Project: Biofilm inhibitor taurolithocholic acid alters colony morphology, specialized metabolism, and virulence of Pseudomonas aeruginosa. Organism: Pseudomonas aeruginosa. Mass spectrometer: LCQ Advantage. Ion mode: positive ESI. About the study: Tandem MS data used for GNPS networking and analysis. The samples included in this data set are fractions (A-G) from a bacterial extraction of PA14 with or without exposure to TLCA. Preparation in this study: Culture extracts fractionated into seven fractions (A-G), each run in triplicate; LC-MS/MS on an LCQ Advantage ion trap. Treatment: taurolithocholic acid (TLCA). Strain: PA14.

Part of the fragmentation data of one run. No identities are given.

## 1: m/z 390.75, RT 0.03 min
112.58 3
148.87 100
166.65 50
260.42 20
277.98 6
278.69 75

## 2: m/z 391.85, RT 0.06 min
112.59 4
148.34 9
148.95 100
166.71 43
260.26 43
278.67 93
279.58 5

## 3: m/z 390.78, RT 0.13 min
148.89 100
166.65 52
260.29 15
278.66 71

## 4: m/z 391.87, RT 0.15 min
112.67 5
148.86 100
149.87 7
166.67 40
258.40 3
260.37 33
277.89 6
278.68 81
279.77 5

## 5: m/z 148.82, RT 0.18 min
92.81 10
130.32 15
148.77 100

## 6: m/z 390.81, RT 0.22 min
112.55 4
120.82 3
148.91 100
166.64 53
260.40 17
278.65 77

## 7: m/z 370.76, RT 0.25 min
128.46 7
240.76 6
258.86 4
284.76 10
354.76 100
371.01 5

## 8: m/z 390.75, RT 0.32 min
148.90 100
166.62 50
259.83 4
260.43 16
277.89 5
278.66 64

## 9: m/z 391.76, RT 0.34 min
112.60 5
148.89 97
166.60 44
260.38 29
278.62 100
279.73 4

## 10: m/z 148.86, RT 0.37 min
106.81 11
112.65 32
120.32 3
148.92 100

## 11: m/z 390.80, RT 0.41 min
112.55 4
148.89 100
166.61 51
260.40 16
277.86 3
278.64 86

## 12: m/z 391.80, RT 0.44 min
112.44 4
148.88 99
166.04 3
166.68 39
260.35 31
278.64 100
279.73 4

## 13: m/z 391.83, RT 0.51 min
112.42 3
148.89 100
150.06 4
166.63 45
259.16 3
259.83 4
260.45 28
278.64 94
279.72 5

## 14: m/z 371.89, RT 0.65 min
128.50 27
146.57 15
147.56 7
240.54 11
258.73 3
354.72 93
355.72 100

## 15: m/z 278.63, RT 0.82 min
86.12 3
148.87 29
166.66 19
203.54 12
204.60 100

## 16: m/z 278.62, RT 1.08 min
148.88 100
166.96 18
204.54 85
217.84 13
260.07 10

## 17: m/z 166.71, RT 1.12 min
104.70 47
105.70 6
120.52 15
137.81 5
147.80 17
148.96 100
166.68 27

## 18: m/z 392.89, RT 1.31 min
148.85 100
149.86 38
151.02 7
166.01 15
166.65 39
167.78 26
260.37 19
261.42 18
277.39 6
278.32 11
278.93 37
279.73 53
280.72 3

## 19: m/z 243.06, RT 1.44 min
186.56 20
200.83 10
242.85 100

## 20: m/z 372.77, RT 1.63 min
147.60 7
258.52 18
259.97 10
286.76 6
355.74 100
356.77 88

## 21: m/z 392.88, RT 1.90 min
112.74 9
113.71 4
148.83 85
149.92 100
151.06 6
166.53 66
167.61 30
168.47 7
259.72 18
260.42 16
261.48 61
262.74 3
278.74 66
279.69 79
280.73 18

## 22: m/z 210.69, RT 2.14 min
98.80 18
114.03 10
122.17 30
132.76 4
148.76 61
174.52 15
177.47 5
182.50 22
192.62 45
211.01 100

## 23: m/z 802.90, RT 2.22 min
623.76 39
667.88 16
730.62 21
731.31 27
735.17 41
749.70 40
757.89 100
766.03 12
780.41 25
784.20 17

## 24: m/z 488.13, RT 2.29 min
146.75 13
188.44 3
217.01 4
226.59 6
243.89 100
244.69 26
341.00 61
342.03 21
470.30 3
470.90 10
474.51 9
488.00 71

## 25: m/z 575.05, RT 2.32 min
208.77 3
233.72 3
244.83 6
313.91 4
330.89 100
331.90 13
410.36 7
428.08 50
470.05 23
471.05 5
489.24 6
535.29 5
540.08 4
557.06 16
558.03 8
575.14 58

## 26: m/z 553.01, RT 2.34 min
183.88 3
196.79 4
203.01 3
226.37 3
243.89 100
342.92 59
353.58 9
382.00 5
407.01 9
416.42 5
437.04 5
439.99 15
494.59 3
512.78 10
535.07 16
550.48 4
552.91 80

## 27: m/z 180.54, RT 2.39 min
55.99 3
104.78 4
122.78 16
133.94 4
148.64 50
161.70 6
162.74 100
166.45 26

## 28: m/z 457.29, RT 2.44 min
202.30 13
210.28 22
275.86 14
300.78 13
315.99 6
384.41 29
402.19 37
405.08 27
408.03 29
412.01 27
417.30 29
422.24 16
426.64 100
432.04 72
436.03 51
442.32 22
445.03 46

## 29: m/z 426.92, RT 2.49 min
182.90 5
209.41 16
210.54 100
216.78 11
278.51 4
314.07 18
329.00 15
356.46 17
366.81 6
378.22 22
408.86 42
412.73 9
427.09 48

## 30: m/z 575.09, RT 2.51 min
198.86 4
214.81 4
225.96 8
244.62 9
312.68 5
324.05 4
330.95 100
331.85 13
427.96 38
469.92 16
503.48 5
540.07 4
557.19 18
558.08 10
575.11 87

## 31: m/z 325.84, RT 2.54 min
182.62 12
209.46 3
210.75 100
212.86 15
237.90 3
268.78 3
283.57 4
307.73 5
314.54 3
325.81 3

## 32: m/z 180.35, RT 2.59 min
69.44 4
95.78 10
104.91 6
120.56 10
122.78 15
134.11 4
134.95 4
136.82 4
148.79 8
156.84 6
161.59 7
162.60 100
166.47 14

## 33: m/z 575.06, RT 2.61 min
216.41 6
225.99 9
244.85 8
246.10 7
267.90 4
312.75 9
324.10 6
330.96 81
360.45 3
363.73 7
426.31 3
428.01 43
469.99 37
470.79 13
476.82 5
488.18 12
493.84 6
528.22 3
531.30 4
532.18 3
555.92 4
557.16 32
557.77 6
575.15 100

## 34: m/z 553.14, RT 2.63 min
183.68 3
202.97 3
210.63 2
211.31 4
225.60 2
243.82 71
244.62 7
310.10 3
342.92 31
343.81 5
402.67 6
405.79 3
406.91 3
467.88 5
480.22 5
486.88 3
495.64 5
537.13 7
551.62 6
553.10 100

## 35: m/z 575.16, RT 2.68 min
225.73 16
244.47 8
267.91 6
272.61 4
330.91 100
331.94 5
341.82 4
428.01 53
429.04 4
469.84 11
540.14 8
553.87 4
556.96 19
559.18 6
575.00 93

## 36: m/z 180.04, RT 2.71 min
105.74 17
120.98 5
143.67 10
152.64 14
161.88 15
162.64 100
179.86 54

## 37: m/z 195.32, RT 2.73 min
106.77 7
110.64 14
118.73 10
119.87 76
125.28 5
128.89 6
132.73 20
150.89 29
152.62 6
162.80 90
163.61 28
166.66 12
176.61 43
180.36 100
181.47 5
187.24 27
195.62 43

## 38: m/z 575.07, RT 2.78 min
225.88 5
244.93 6
313.03 5
330.86 100
395.91 4
427.94 45
429.02 5
441.88 3
457.97 3
469.97 14
470.82 13
515.81 5
530.47 9
538.78 6
547.66 4
556.98 19
558.07 7
575.07 75

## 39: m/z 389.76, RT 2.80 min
148.68 5
166.89 3
182.79 7
196.68 19
197.83 6
210.72 30
226.71 4
278.69 11
284.53 17
309.79 40
310.70 6
324.12 26
333.03 100
333.69 26
377.77 6
378.90 7
380.66 48
381.64 4

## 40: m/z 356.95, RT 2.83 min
101.58 3
119.99 4
129.79 12
146.77 80
182.72 4
208.53 5
210.78 72
243.91 100
253.95 4
267.07 5
286.42 7
287.71 4
299.99 5
311.85 4
330.18 4
338.99 23
339.72 12
347.74 5
352.68 8
356.94 46

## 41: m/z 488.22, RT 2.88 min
146.82 5
226.96 5
243.84 81
244.82 24
330.61 4
340.89 34
341.91 14
348.61 3
424.22 3
469.82 6
470.61 4
487.88 100

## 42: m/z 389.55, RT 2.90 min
148.80 4
168.85 5
183.90 4
196.76 20
210.80 12
275.58 5
278.63 5
284.56 6
309.84 27
324.19 16
333.13 100
366.52 4
372.01 6
380.73 27

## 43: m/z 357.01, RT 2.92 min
125.66 5
129.85 12
146.77 53
148.67 11
182.46 7
210.73 94
224.13 5
235.41 5
243.85 100
281.88 3
286.46 11
310.40 4
320.99 4
325.46 17
338.91 8
339.92 33
341.20 6
351.01 15
356.81 75

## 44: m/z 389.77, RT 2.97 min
182.73 3
196.76 28
210.84 9
276.01 4
284.39 7
289.02 5
309.76 22
324.20 25
333.13 100
333.96 4
380.58 49

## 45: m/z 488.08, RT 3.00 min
146.81 7
216.79 11
226.76 4
243.78 100
244.85 39
340.88 55
341.63 4
411.68 5
464.25 12
469.87 5
470.95 5
488.04 54

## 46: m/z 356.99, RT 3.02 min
129.78 4
146.59 35
182.61 16
210.81 63
216.37 4
228.76 11
243.88 100
270.00 5
273.77 4
277.08 8
279.11 3
311.38 11
320.69 4
328.11 3
333.79 4
338.82 5
339.59 4
347.11 5
347.95 7
357.07 14

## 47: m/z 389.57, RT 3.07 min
168.77 5
196.74 30
210.69 23
211.70 3
284.38 5
309.88 19
323.98 23
333.08 100
334.58 5
378.32 4
380.65 34

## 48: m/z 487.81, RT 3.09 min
146.69 13
216.47 5
243.94 100
244.75 28
262.95 5
340.93 73
342.11 4
393.14 4
437.47 3
452.83 4
468.96 5
470.14 6
487.93 31

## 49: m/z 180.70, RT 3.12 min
104.89 36
122.81 22
124.78 7
136.83 4
148.66 100
152.76 13
154.25 6
161.68 7
162.83 54
166.52 63
180.92 61

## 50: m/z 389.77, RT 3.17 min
168.84 5
196.82 18
210.84 14
211.63 4
309.93 17
324.13 23
333.17 100
380.50 63
381.13 18
390.17 4

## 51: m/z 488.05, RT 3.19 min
146.76 9
208.82 9
216.89 7
226.90 4
242.28 5
243.90 100
244.66 44
304.12 8
340.93 85
341.90 6
417.28 3
443.47 6
451.62 4
469.85 13
471.08 9
473.56 4
478.85 5
488.12 59
